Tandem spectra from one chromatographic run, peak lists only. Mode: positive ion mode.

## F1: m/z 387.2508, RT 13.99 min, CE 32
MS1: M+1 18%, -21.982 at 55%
abundant [25-100%]: 387.2537 | less abundant [5-25%]: 80.9477 | low abundance [0-5%]: 217.6873; 175.5608; 55.4194; 62.8004; 101.4087; 169.4714; 60.5740

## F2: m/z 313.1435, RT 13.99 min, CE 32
abundant [25-100%]: 299.0627; 91.0545 | less abundant [5-25%]: 149.0238; 281.0518; 283.0303; 296.9533; 299.1339; 80.9480; 84.9598; 144.9959

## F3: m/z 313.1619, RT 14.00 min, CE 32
abundant [25-100%]: 299.0627; 313.1597; 91.0544 | less abundant [5-25%]: 281.0519; 149.0234; 299.1355; 283.0307; 296.9545; 144.9958; 84.9594

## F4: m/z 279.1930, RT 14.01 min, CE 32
abundant [25-100%]: 149.0236; 279.1948 | less abundant [5-25%]: 235.0094; 167.0349; 84.9601; 217.0010 | low abundance [0-5%]: 265.0227; 71.0856; 57.0701; 208.8823

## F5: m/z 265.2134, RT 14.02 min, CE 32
abundant [25-100%]: 265.2151; 220.9958; 202.9866; 146.9744; 227.9526 | less abundant [5-25%]: 234.9629; 251.0072; 232.9966; 206.8691; 84.9596

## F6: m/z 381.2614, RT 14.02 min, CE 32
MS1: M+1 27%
abundant [25-100%]: 335.1196; 171.0640; 353.1255; 349.1316; 222.9940; 80.9478; 361.6909; 241.0051; 323.1252 | less abundant [5-25%]: 229.1158

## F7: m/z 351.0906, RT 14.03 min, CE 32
abundant [25-100%]: 351.0913; 322.9582; 218.8683; 304.9413; 220.8859; 202.8729 | less abundant [5-25%]: 274.9803; 201.8667; 84.9597; 258.8620

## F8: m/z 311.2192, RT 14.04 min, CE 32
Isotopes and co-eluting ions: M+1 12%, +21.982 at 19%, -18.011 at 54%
abundant [25-100%]: 311.2206 | low abundance [0-5%]: 80.9478; 225.0436; 84.9595; 296.9171; 279.2339; 95.0851; 208.8822; 190.8710; 100.9462

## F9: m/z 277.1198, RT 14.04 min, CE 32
abundant [25-100%]: 235.1693; 277.1158 | less abundant [5-25%]: 208.8825; 84.9599; 179.1064; 72.9367; 57.0699; 248.9250; 190.8708; 248.8492

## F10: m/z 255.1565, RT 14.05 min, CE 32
abundant [25-100%]: 84.9597; 222.9945; 213.0099; 241.0046; 208.9784; 226.9829; 195.0002 | less abundant [5-25%]: 164.9898; 196.9571; 139.0723

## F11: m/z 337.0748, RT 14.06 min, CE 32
abundant [25-100%]: 337.0768 | less abundant [5-25%]: 218.8687; 220.8846; 202.8729; 308.9708; 290.9607 | low abundance [0-5%]: 208.8834; 308.8976; 258.8644; 209.1155

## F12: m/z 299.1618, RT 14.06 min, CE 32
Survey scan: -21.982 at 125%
abundant [25-100%]: 299.1574 | less abundant [5-25%]: 285.0270; 255.8640; 271.8605; 285.8589; 283.0486; 84.9606; 270.8173; 254.8600; 253.8550

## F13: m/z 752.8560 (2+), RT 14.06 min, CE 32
abundant [25-100%]: 598.8888; 439.9153; 599.8942 | less abundant [5-25%]: 440.9174; 405.8760; 584.9055; 453.9310; 711.8242; 552.8425; 423.8879

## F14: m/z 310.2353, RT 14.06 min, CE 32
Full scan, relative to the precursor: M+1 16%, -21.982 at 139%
abundant [25-100%]: 310.2353

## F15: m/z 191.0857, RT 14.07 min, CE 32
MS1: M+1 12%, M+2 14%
abundant [25-100%]: 191.0857 | low abundance [0-5%]: 126.9263; 145.9669; 144.9371; 127.9558; 189.0704; 165.0697

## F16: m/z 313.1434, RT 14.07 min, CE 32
abundant [25-100%]: 299.0620; 91.0542 | less abundant [5-25%]: 281.0510; 149.0243; 283.0330; 296.9525; 80.9477; 95.0848; 202.8724; 300.0617

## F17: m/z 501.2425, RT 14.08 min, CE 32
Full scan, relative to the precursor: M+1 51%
abundant [25-100%]: 501.2463; 80.9482; 79.1067; 112.8478

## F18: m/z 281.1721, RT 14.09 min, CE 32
abundant [25-100%]: 281.1701 | less abundant [5-25%]: 165.0904 | low abundance [0-5%]: 95.0849; 84.9595; 208.8802; 180.8876; 80.9474; 226.8905; 202.8963; 109.1012

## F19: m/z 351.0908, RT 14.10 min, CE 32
abundant [25-100%]: 351.0912; 322.9565; 304.9428; 218.8685; 220.8843; 202.8728 | less abundant [5-25%]: 274.9801; 272.9848; 319.2261; 258.8630

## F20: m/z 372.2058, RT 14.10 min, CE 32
abundant [25-100%]: 283.2643; 282.2817; 90.0924; 257.1476; 80.9478 | less abundant [5-25%]: 100.9452

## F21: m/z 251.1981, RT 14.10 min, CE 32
abundant [25-100%]: 98.9848; 173.0113; 161.0117; 251.2014; 219.0170; 99.0806; 143.0013; 206.9799; 80.9483; 158.9965

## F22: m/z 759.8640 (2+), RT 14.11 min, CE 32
abundant [25-100%]: 598.8912; 439.9156; 599.8928; 757.8665 | less abundant [5-25%]: 596.8952; 453.9258; 584.9061; 435.9180; 405.8759; 600.8914

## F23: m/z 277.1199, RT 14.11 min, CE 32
abundant [25-100%]: 235.1695 | less abundant [5-25%]: 208.8835; 84.9598; 179.1058; 72.9369; 277.1164; 57.0704; 190.8745; 262.9308; 248.8527

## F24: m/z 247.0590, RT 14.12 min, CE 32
abundant [25-100%]: 219.0281; 233.0430; 189.0179; 201.0160; 171.0081; 203.0320 | less abundant [5-25%]: 215.0264; 232.9261; 84.9599; 215.0896

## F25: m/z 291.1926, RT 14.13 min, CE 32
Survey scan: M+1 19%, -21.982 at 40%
abundant [25-100%]: 218.8677; 249.1869; 220.8872; 276.9485; 202.8756; 176.0818 | less abundant [5-25%]: 219.8765; 208.8866; 84.9603; 72.9369

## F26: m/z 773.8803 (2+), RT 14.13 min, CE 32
abundant [25-100%]: 598.8916; 439.9153; 757.8734; 916.8448; 599.8987 | less abundant [5-25%]: 584.9078; 596.8857; 612.8891; 758.8559; 771.8549

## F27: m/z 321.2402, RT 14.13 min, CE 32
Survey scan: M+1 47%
abundant [25-100%]: 321.2391 | less abundant [5-25%]: 179.1258; 306.9417; 302.8017; 222.8849; 261.1373; 80.9476; 204.8752; 84.9588; 188.8794

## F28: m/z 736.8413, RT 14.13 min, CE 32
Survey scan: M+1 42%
abundant [25-100%]: 302.7857; 439.9172; 544.7037; 80.9478; 147.1097

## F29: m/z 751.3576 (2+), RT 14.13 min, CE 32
abundant [25-100%]: 598.8975; 439.9191; 599.8915; 596.8995; 440.9285; 870.7714; 435.9116 | less abundant [5-25%]: 405.8712; 437.9249; 597.8964

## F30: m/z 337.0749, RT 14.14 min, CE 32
abundant [25-100%]: 195.0994; 218.8680 | less abundant [5-25%]: 202.8737; 220.8852; 290.9605; 209.1149; 308.9726; 308.8983; 208.8830; 258.8650

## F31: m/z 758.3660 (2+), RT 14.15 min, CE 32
abundant [25-100%]: 598.8906; 596.8973; 439.9155; 599.8926 | less abundant [5-25%]: 755.8740; 437.9183; 453.9348; 917.8485; 584.9014; 612.8921

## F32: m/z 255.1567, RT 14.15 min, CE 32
abundant [25-100%]: 84.9598; 222.9946; 213.0102; 241.0056; 208.9777; 226.9899; 194.9998 | less abundant [5-25%]: 164.9883; 196.9578; 255.1551

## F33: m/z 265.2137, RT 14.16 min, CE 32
abundant [25-100%]: 227.9523; 146.9746; 220.9960; 202.9858; 84.9595; 251.0080; 96.9374; 206.8694; 208.8838; 237.9099

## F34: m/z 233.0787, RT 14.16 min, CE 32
abundant [25-100%]: 201.0451; 173.0488; 155.0384 | less abundant [5-25%]: 219.0279; 84.9599; 191.0596; 205.0109; 99.0808; 100.9914; 233.0773

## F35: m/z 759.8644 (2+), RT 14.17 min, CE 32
abundant [25-100%]: 598.8918; 439.9164; 599.8921; 757.8666 | less abundant [5-25%]: 596.9010; 453.9290; 405.8745; 584.9028; 435.9198; 612.8863

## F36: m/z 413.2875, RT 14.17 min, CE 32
abundant [25-100%]: 301.1421; 171.0054 | less abundant [5-25%]: 189.0161; 80.9480; 381.3025

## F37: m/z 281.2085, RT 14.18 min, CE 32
abundant [25-100%]: 84.9598; 208.8831; 81.0695; 165.0908; 226.8921; 180.8876; 115.0382; 83.0859; 95.0855; 69.0700

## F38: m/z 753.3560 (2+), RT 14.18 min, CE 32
abundant [25-100%]: 598.8903; 439.9179; 599.8897 | less abundant [5-25%]: 757.8506; 440.9156; 552.8426; 405.8733; 297.8204; 397.9033; 276.9463

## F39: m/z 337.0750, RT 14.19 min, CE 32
abundant [25-100%]: 337.0762 | less abundant [5-25%]: 218.8688; 220.8851; 202.8738; 301.2159; 319.2248; 308.9025; 290.9598; 308.9709; 258.8618

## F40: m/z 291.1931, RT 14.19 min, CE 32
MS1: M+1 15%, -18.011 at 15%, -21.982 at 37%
abundant [25-100%]: 291.1968 | less abundant [5-25%]: 218.8671; 249.1857; 220.8866 | low abundance [0-5%]: 276.9483; 202.8737; 259.1176; 208.8839; 219.8786; 262.8287

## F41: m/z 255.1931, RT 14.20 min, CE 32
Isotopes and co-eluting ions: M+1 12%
abundant [25-100%]: 255.1935 | less abundant [5-25%]: 84.9598; 222.9940; 213.0103; 241.0051 | low abundance [0-5%]: 208.9783; 195.0002; 164.9894; 196.9577; 226.9815

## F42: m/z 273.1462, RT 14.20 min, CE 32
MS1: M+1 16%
abundant [25-100%]: 185.0574 | less abundant [5-25%]: 220.8839; 218.8676; 202.8731; 81.0315; 219.8734; 203.0662 | low abundance [0-5%]: 212.9739; 67.9353; 51.9403

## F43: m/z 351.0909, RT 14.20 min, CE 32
abundant [25-100%]: 351.0901; 322.9570; 220.8833; 202.8740; 218.8689; 304.9422 | less abundant [5-25%]: 274.9801; 337.1304; 84.9597; 263.0590

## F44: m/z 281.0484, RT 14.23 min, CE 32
abundant [25-100%]: 95.0858; 81.0701; 263.1819; 109.1010; 83.0858; 84.9598; 180.8907; 133.1026; 69.0699; 208.8823

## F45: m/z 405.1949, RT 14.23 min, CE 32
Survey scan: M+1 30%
abundant [25-100%]: 391.1798; 373.1696 | less abundant [5-25%]: 291.0893; 273.0806; 285.2672 | low abundance [0-5%]: 371.1661; 355.1613; 284.2691; 80.9483; 389.1822

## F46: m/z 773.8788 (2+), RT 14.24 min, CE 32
abundant [25-100%]: 598.8922; 439.9165; 757.8647; 599.8975; 916.8451 | less abundant [5-25%]: 584.9111; 612.9013; 596.8950; 917.8341; 758.8610

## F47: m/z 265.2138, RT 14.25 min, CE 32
abundant [25-100%]: 265.2165; 227.9527; 220.9973; 232.9959; 146.9745; 202.9851; 251.0081; 220.9477; 224.8766; 208.8831

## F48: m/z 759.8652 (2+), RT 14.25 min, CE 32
abundant [25-100%]: 598.8913; 439.9158; 599.8926; 757.8649 | less abundant [5-25%]: 596.8970; 405.8774; 584.9069; 453.9312; 435.9216; 612.8947

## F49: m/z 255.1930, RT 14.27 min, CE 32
abundant [25-100%]: 84.9598; 222.9949; 213.0098; 208.9786; 241.0062; 226.9834; 196.9578 | less abundant [5-25%]: 194.9991; 164.9878; 80.9476

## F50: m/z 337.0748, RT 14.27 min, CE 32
abundant [25-100%]: 218.8687; 181.0814; 195.0991; 202.8738; 220.8844; 290.9589; 208.8838 | less abundant [5-25%]: 190.8720; 51.9404; 258.8612

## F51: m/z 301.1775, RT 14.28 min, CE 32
abundant [25-100%]: 175.0448; 173.0492; 193.0556; 155.0393; 245.0777; 80.9478; 84.9598; 253.8653; 287.8617 | less abundant [5-25%]: 254.8443

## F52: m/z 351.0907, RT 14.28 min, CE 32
abundant [25-100%]: 351.0924; 322.9572; 218.8687; 304.9412; 202.8740; 220.8838 | less abundant [5-25%]: 274.9816; 201.8687; 80.9480; 203.8798

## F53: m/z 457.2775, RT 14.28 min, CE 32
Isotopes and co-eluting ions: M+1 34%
abundant [25-100%]: 457.2777 | low abundance [0-5%]: 50.8056; 302.7942; 115.7265; 80.9481

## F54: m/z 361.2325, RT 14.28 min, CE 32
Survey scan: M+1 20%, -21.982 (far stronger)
abundant [25-100%]: 361.2362 | low abundance [0-5%]: 119.0862; 240.0859

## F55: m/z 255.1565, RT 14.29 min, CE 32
abundant [25-100%]: 84.9598; 222.9943; 213.0108; 241.0060; 208.9788; 226.9837; 194.9988 | less abundant [5-25%]: 164.9878; 196.9573; 139.0739

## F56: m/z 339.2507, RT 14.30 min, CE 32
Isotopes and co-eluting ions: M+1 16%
abundant [25-100%]: 339.2547 | less abundant [5-25%]: 202.8748; 304.9427; 310.9341 | low abundance [0-5%]: 220.8844; 218.8708; 322.9553; 325.1712; 307.1440; 328.9408

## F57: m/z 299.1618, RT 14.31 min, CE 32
abundant [25-100%]: 299.2199 | low abundance [0-5%]: 299.0562

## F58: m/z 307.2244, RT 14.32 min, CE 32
abundant [25-100%]: 307.2275 | less abundant [5-25%]: 220.8838; 278.8528; 80.9481; 84.9599 | low abundance [0-5%]: 218.8708; 222.8860; 204.8765; 292.9250; 202.8752

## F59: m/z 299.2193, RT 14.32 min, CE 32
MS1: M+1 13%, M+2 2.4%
abundant [25-100%]: 299.2201 | low abundance [0-5%]: 285.0283; 270.8190; 283.0526; 255.8615; 229.0139

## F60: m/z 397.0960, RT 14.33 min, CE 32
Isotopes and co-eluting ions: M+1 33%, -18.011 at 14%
abundant [25-100%]: 91.0544; 297.0647; 279.0541; 253.0749; 397.0947; 235.0644 | less abundant [5-25%]: 131.0383; 271.0848 | low abundance [0-5%]: 149.0489; 179.0018

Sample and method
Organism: Homo sapiens
Instrument: Thermo Q Exactive HF-X Orbitrap
This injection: clinical group: low semen quality; birth outcome: Not-live birth; material: seminal plasma; seminal quality: LSQ; chromatography: Reversed phase; Acquity UPLC HSS T3 C18 (100 x 2.1mm, 1.8um)
Dataset: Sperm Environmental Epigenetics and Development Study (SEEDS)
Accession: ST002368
